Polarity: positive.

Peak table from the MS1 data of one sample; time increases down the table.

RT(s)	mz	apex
983	610.188	4.6e1
983	406.333	4.0e1
983	229.143	2.8e1
984	587.500	1.0e2
984	479.425	9.8e1
984	507.461	9.2e1
984	411.360	8.5e1
984	492.447	7.7e1
984	526.537	6.4e1
984	747.574	5.0e1
984	444.355	4.7e1
984	674.658	4.6e1
984	430.322	2.9e1
984	366.321	1.1e2
984	632.612	8.6e1
984	547.494	7.2e1
984	102.083	6.4e1
984	630.485	6.1e1
984	217.109	5.4e1
984	533.373	5.3e1
984	403.299	4.4e1
984	891.687	4.2e1
985	602.554	1.1e2
985	447.366	8.9e1
985	391.294	8.7e1
985	539.525	8.5e1
985	558.491	8.3e1
985	553.544	7.7e1
985	146.983	7.7e1
985	882.644	6.9e1
985	657.566	6.3e1
985	897.606	5.4e1
985	363.297	4.4e1
985	816.632	3.0e1
985	560.511	9.9e1
985	519.464	9.1e1
985	435.369	8.0e1
985	616.583	8.0e1
985	714.596	7.3e1
985	433.354	5.7e1
985	381.328	4.7e1
985	359.240	2.9e1
986	554.561	1.0e2
986	567.557	8.0e1
986	354.290	7.3e1
986	488.400	6.1e1
986	643.514	6.0e1
986	890.683	5.8e1
986	402.292	5.0e1
986	139.992	4.9e1
986	878.681	4.2e1
986	485.384	1.1e2
986	480.438	1.0e2
986	670.579	8.1e1
986	439.393	7.7e1
986	569.467	7.1e1
986	846.649	6.9e1
986	382.335	5.6e1
986	644.493	5.6e1
986	355.292	5.5e1
987	273.168	8.5e1
987	551.524	8.5e1
987	626.531	8.0e1
987	846.662	6.6e1
987	853.564	5.8e1
987	384.358	5.2e1
987	715.578	5.0e1
987	484.487	3.8e1
987	684.208	3.4e1
987	322.294	3.3e1
987	556.585	3.2e1
987	531.437	1.1e2
987	487.387	1.0e2
987	636.631	8.8e1
987	478.426	8.6e1
987	450.401	8.4e1
987	532.478	7.9e1
987	678.685	5.6e1
987	688.679	5.0e1
987	378.318	3.9e1
987	569.583	3.8e1
987	461.281	3.7e1
987	338.341	3.7e1
988	579.552	9.6e1
988	464.414	8.7e1
988	607.562	8.6e1
988	630.591	8.5e1
988	399.311	7.9e1
988	505.448	7.3e1
988	146.981	6.2e1
988	139.988	5.1e1
988	365.290	4.4e1
988	542.566	3.6e1
988	582.593	1.0e2
988	565.547	9.8e1
988	632.594	9.4e1
988	802.626	9.0e1
988	794.579	8.8e1
988	408.363	8.3e1
988	435.364	7.4e1
988	462.400	7.2e1
988	490.431	6.7e1
988	486.393	5.5e1
988	471.367	5.1e1
988	427.390	5.1e1
988	389.280	5.0e1
988	637.643	4.0e1
988	369.320	3.8e1
988	718.721	3.4e1
989	453.407	7.3e1
989	555.451	6.7e1
989	511.496	6.4e1
989	516.439	6.4e1
989	371.279	5.1e1
989	635.626	5.0e1
989	743.633	3.8e1
989	436.391	1.0e2
989	543.447	9.9e1
989	479.432	9.4e1
989	493.445	8.4e1
989	593.582	8.0e1
989	495.460	7.7e1
989	672.544	7.4e1
989	809.552	7.2e1
989	525.515	7.1e1
989	512.515	6.4e1
989	664.678	5.7e1
989	497.475	5.0e1
989	635.527	4.5e1
989	395.344	4.0e1
990	468.388	1.1e2
990	535.489	1.0e2
990	589.518	9.6e1
990	460.384	5.5e1
990	336.297	4.8e1
990	444.351	4.4e1
990	694.727	2.9e1
990	499.411	9.1e1
990	515.429	9.0e1
990	673.589	6.5e1
990	655.557	6.4e1
990	313.235	6.2e1
990	688.538	6.2e1
990	511.411	6.0e1
990	678.693	5.1e1
990	141.967	4.2e1
991	527.439	1.1e2
991	521.472	9.4e1
991	503.424	8.8e1
991	461.379	8.7e1
991	598.527	8.1e1
991	641.544	7.5e1
991	765.527	6.3e1
991	434.371	6.0e1
991	721.500	5.9e1
991	498.508	5.8e1
991	660.498	5.4e1
991	586.535	5.4e1
991	403.308	3.8e1
991	772.613	3.6e1
991	139.990	3.2e1
991	391.292	1.0e2
991	642.557	9.6e1
991	758.605	9.1e1
991	650.642	8.2e1
991	616.583	7.7e1
991	439.387	7.5e1
991	699.593	7.0e1
991	728.604	6.9e1
991	654.573	5.4e1
991	407.333	4.3e1
992	557.462	1.1e2
992	615.524	1.1e2
992	568.575	9.7e1
992	504.444	9.5e1
992	707.505	6.8e1
992	385.296	5.1e1
992	355.298	4.4e1
992	349.295	4.0e1
992	510.496	1.0e2
992	714.588	9.8e1
992	436.384	8.2e1
992	273.170	7.2e1
992	671.558	7.2e1
992	467.423	7.2e1
992	639.551	5.9e1
992	533.369	5.8e1
992	322.299	4.2e1
992	500.398	3.6e1
992	284.299	3.6e1
992	363.311	3.5e1
992	215.130	3.2e1
993	684.581	8.8e1
993	584.491	8.7e1
993	469.310	7.1e1
993	488.400	6.7e1
993	102.086	6.6e1
993	354.295	6.0e1
993	433.346	5.0e1
993	511.395	4.8e1
993	370.337	3.1e1
993	523.482	1.1e2
993	491.417	9.5e1
993	513.415	8.7e1
993	715.581	6.7e1
993	596.520	6.4e1
993	631.599	4.7e1
993	722.510	4.6e1
993	684.221	2.9e1
994	601.507	1.1e2
994	577.545	9.5e1
994	423.358	9.5e1
994	650.656	7.8e1
994	660.639	7.6e1
994	381.329	5.5e1
994	412.383	5.0e1
994	690.677	4.6e1
994	704.534	4.2e1
994	195.125	3.6e1
994	876.680	3.6e1
994	484.500	2.9e1
994	546.490	1.0e2
994	455.388	9.9e1
994	589.531	8.8e1
994	540.443	7.4e1
994	394.340	6.9e1
994	474.393	5.6e1
994	412.389	5.0e1
994	336.293	3.8e1
994	413.384	3.3e1
995	527.433	1.0e2
995	646.615	9.6e1
995	547.487	8.9e1
995	616.586	8.7e1
995	676.667	6.7e1
995	712.603	6.3e1
995	510.500	8.9e1
995	533.470	8.9e1
995	575.435	8.8e1
995	632.611	8.6e1
995	434.374	5.7e1
995	399.319	5.6e1
995	609.626	4.4e1
996	545.464	9.0e1
996	367.312	8.0e1
996	640.547	7.8e1
996	544.466	7.4e1
996	664.681	5.8e1
996	644.611	5.6e1
996	313.239	5.5e1
996	426.403	5.3e1
996	460.376	5.1e1
996	742.634	4.9e1
996	349.289	3.7e1
996	479.418	1.1e2
996	507.457	9.3e1
996	466.423	9.1e1
996	549.516	8.3e1
996	380.328	8.3e1
996	509.478	7.7e1
996	515.420	7.7e1
996	567.565	7.2e1
996	540.551	6.5e1
996	393.317	6.4e1
996	377.307	6.1e1
996	371.276	5.2e1
996	385.293	5.1e1
997	473.376	8.3e1
997	583.507	7.4e1
997	461.382	7.0e1
997	541.445	6.9e1
997	429.319	6.8e1
997	448.378	6.1e1
997	553.459	6.0e1
997	688.515	5.0e1
997	653.552	4.9e1
997	102.091	4.8e1
997	624.533	4.0e1
997	398.371	3.7e1
997	215.127	3.7e1
997	229.141	3.2e1
997	142.101	2.8e1
998	616.577	8.0e1
998	655.547	6.2e1
998	618.477	5.4e1
998	694.586	3.4e1
998	636.632	1.1e2
998	443.338	8.8e1
998	645.526	6.3e1
998	712.622	5.2e1
998	514.436	5.1e1
998	832.655	5.1e1
998	794.591	3.9e1
998	752.549	3.1e1
999	513.426	8.8e1
999	698.617	8.7e1
999	662.653	8.0e1
999	574.445	7.8e1
999	616.479	7.7e1
999	650.651	7.7e1
999	554.454	5.8e1
999	409.354	4.6e1
999	760.591	4.6e1
999	427.394	3.6e1
999	345.248	3.5e1
999	582.495	9.8e1
999	530.433	9.5e1
999	459.358	8.4e1
999	491.428	8.1e1
999	540.552	6.5e1
999	673.567	5.8e1
999	426.396	5.4e1
999	726.626	5.3e1
999	672.650	4.8e1
999	788.319	4.6e1
999	405.318	4.5e1
999	403.298	4.4e1
999	583.594	3.7e1
999	383.334	3.3e1
999	833.643	3.0e1
1000	505.443	1.0e2
1000	537.504	1.0e2
1000	463.399	9.7e1
1000	597.522	7.0e1
1000	664.669	6.4e1
1000	751.536	4.5e1
1000	389.289	3.5e1
1000	359.231	3.3e1
1000	495.455	1.1e2
1000	423.349	9.5e1
1000	605.571	9.3e1
1000	642.562	8.4e1
1000	366.318	8.2e1
1000	648.636	8.1e1
1000	453.404	7.4e1
1000	676.670	5.4e1
1000	660.501	4.7e1
1000	765.531	3.2e1
1001	503.417	1.1e2
1001	545.463	1.1e2
1001	450.408	1.0e2
1001	449.383	9.3e1
1001	475.395	8.2e1
1001	486.395	7.2e1
1001	583.486	6.5e1
1001	355.294	4.4e1
1001	556.446	9.3e1
1001	670.579	8.2e1
1001	805.563	7.6e1
1001	553.547	5.9e1
1001	512.521	5.6e1
1001	313.235	5.5e1
1001	793.573	5.3e1
1001	704.707	4.6e1
1001	760.596	3.9e1
1001	405.324	3.9e1
1002	615.496	1.1e2
1002	452.407	1.0e2
1002	559.478	8.8e1
1002	551.532	8.5e1
1002	466.422	7.3e1
1002	430.250	5.6e1
1002	291.253	5.1e1
1002	407.342	4.9e1
1002	395.341	4.6e1
1002	799.610	4.5e1
1002	261.147	1.1e2
1002	535.490	1.1e2
1002	513.416	1.0e2
1002	451.396	9.6e1
1002	520.480	9.3e1
1002	467.424	8.5e1
1002	554.561	8.4e1
1002	437.383	8.4e1
1002	453.411	7.9e1
1002	434.367	5.1e1
1002	113.133	4.1e1
1003	415.299	1.1e2
1003	521.474	1.0e2
1003	493.444	8.9e1
1003	397.338	8.2e1
1003	717.568	5.4e1
1003	336.289	3.7e1
1003	783.586	8.9e1
1003	461.382	8.2e1
1003	506.463	8.1e1
1003	619.590	7.5e1
1003	377.311	4.9e1
1003	382.334	4.7e1
1004	622.617	1.1e2
1004	588.541	9.6e1
1004	541.441	7.3e1
1004	490.423	7.0e1
1004	367.306	6.3e1
1004	488.403	6.2e1
1004	516.432	5.9e1
1004	609.503	5.0e1
1004	460.381	4.8e1
1004	637.657	4.7e1
1004	623.629	4.1e1
